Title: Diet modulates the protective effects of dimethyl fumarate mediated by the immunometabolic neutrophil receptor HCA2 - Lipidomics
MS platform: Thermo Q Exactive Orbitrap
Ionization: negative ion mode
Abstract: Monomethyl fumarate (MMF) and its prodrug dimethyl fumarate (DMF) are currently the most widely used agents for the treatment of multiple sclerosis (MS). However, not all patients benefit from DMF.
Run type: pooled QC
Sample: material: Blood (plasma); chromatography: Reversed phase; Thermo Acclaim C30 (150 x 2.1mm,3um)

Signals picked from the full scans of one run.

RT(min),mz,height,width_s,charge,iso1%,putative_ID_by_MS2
13.32,994.602,1.0e6,42,1,58,
13.38,744.558,3.5e6,15,1,47,
13.52,852.662,3.4e6,13,1,56,C49H90NO10-
13.52,806.656,1.5e6,13,1,55,C48H89NO8 [M-H]-
13.85,843.666,6.1e6,18,1,52,
13.85,836.585,1.4e6,14,1,50,
13.85,826.646,1.2e6,14,1,54,
13.85,911.652,1.2e6,18,1,51,
13.90,1468.895,1.6e7,15,1,83,
13.90,842.676,3.8e6,13,-,-,
13.90,888.683,2.4e6,13,1,55,
13.90,1536.882,2.1e6,15,1,90,
14.07,778.580,1.9e6,14,1,51,C45H81NO7P-
14.10,816.661,1.4e6,12,-,-,
14.14,817.649,1.5e6,22,1,50,SM 39:1;O2; C44H89N2O6P [M+HCOO]-
14.22,802.580,3.9e6,12,1,53,C47H82NO7P [M-H]-
14.22,846.627,2.7e6,22,1,52,
14.22,884.643,1.1e6,20,1,69,
14.31,838.601,1.4e6,16,1,51,
14.35,872.687,1.7e6,14,1,53,
14.35,826.682,1.1e6,14,1,56,
14.44,529.465,1.6e7,11,1,38,
14.44,780.595,3.0e6,15,1,51,
14.54,843.663,4.4e6,16,1,53,SM 41:2;O2; C46H91N2O6P [M+HCOO]-
14.54,846.671,1.9e6,13,1,51,
14.54,800.665,1.5e6,13,1,50,
14.54,766.542,1.0e6,13,1,48,
14.54,984.710,9.8e5,13,1,61,
14.60,728.563,1.8e6,16,1,46,
14.66,804.594,5.0e6,16,1,51,
14.66,872.582,1.1e6,16,1,51,
14.76,1129.625,1.5e6,25,1,63,
14.76,846.565,1.3e6,12,1,42,
14.80,925.664,2.1e7,20,1,56,
14.80,1670.351,9.9e6,16,1,106,
14.80,778.576,9.2e6,15,1,52,C45H82NO7P [M-H]-
14.80,993.651,6.2e6,20,1,57,
14.80,1061.639,2.8e6,25,1,66,
14.80,868.644,2.7e6,19,1,58,
14.80,1806.324,2.4e6,16,1,124,
14.80,1874.311,1.3e6,16,1,118,
14.80,2551.001,9.6e5,13,1,166,
14.85,857.676,1.9e8,16,1,54,C48H94N2O8P-
14.85,1482.905,3.7e7,16,1,84,
14.85,797.654,2.4e7,16,1,51,
14.85,1738.337,4.5e6,16,1,117,
14.85,871.693,1.9e6,13,1,58,C49H96N2O8P-
14.85,847.648,1.5e6,20,1,47,
14.85,1170.290,1.4e6,10,2,145,
14.85,1611.122,1.3e6,13,-,-,
14.85,742.540,1.0e6,13,-,-,
14.85,2483.015,1.0e6,13,1,166,
14.85,939.679,9.8e5,20,1,58,
14.91,730.576,2.8e6,17,1,40,C41H82NO7P [M-H]-
14.91,1550.892,2.0e6,14,1,93,
14.91,840.659,1.2e6,14,1,55,
14.97,806.609,1.0e6,17,1,56,
15.03,834.625,4.9e6,18,1,50,
15.03,860.640,4.7e6,28,1,59,
15.03,638.574,9.8e5,13,1,52,
15.08,831.662,4.5e7,17,1,51,
15.08,899.649,7.2e6,17,1,52,
15.08,771.639,6.6e6,17,1,51,
15.08,754.577,2.5e6,17,1,43,C43H81NO7P-
15.08,1035.624,1.6e6,21,1,55,
15.14,780.593,1.0e7,13,1,50,C45H84NO7P [M-H]-
15.14,967.636,2.9e6,19,1,57,
15.14,848.580,1.5e6,13,1,52,C46H84NNaO9P-
15.14,830.674,1.1e6,13,-,-,
15.14,1103.611,9.6e5,21,1,52,
15.20,690.606,2.5e6,11,1,47,
15.20,644.600,1.8e6,11,1,46,
15.25,854.675,3.3e7,11,1,56,C49H92NO10-
15.25,808.669,1.5e7,11,1,52,C48H91NO8 [M-H]-
15.25,922.662,4.4e6,13,1,58,
15.25,844.646,4.4e6,17,1,53,
15.25,871.664,2.1e6,13,1,53,
15.29,527.448,5.5e6,12,1,41,
15.43,828.660,2.0e7,11,1,51,
15.43,782.654,1.1e7,11,1,51,C46H88NO8-
15.43,756.593,4.2e6,13,1,46,C43H84NO7P [M-H]-
15.43,818.631,3.0e6,11,1,51,
15.43,896.646,2.8e6,11,1,53,C48H89F3NO10-
15.54,858.681,6.0e6,18,1,60,
15.54,797.656,1.3e6,18,1,47,
15.54,926.669,1.2e6,18,1,64,
15.65,527.448,2.9e7,11,1,39,
15.67,1496.924,1.0e6,10,1,85,
15.73,664.628,2.8e6,11,1,48,C42H82NO4-
15.73,710.633,2.2e6,11,1,48,C43H84NO6-
15.78,871.696,1.4e6,17,1,58,
15.92,638.611,4.5e6,12,1,47,C40H80NO4-
15.92,684.617,3.4e6,12,1,42,C41H82NO6-
15.92,674.588,1.1e6,11,1,45,
15.99,845.679,2.6e7,15,1,52,SM 41:1;O2; C46H93N2O6P [M+HCOO]-
15.99,785.656,3.5e6,15,1,48,
15.99,981.654,2.7e6,16,1,54,
15.99,844.690,1.7e6,12,-,-,
15.99,890.696,1.1e6,12,1,55,
16.05,913.666,5.2e6,15,1,56,
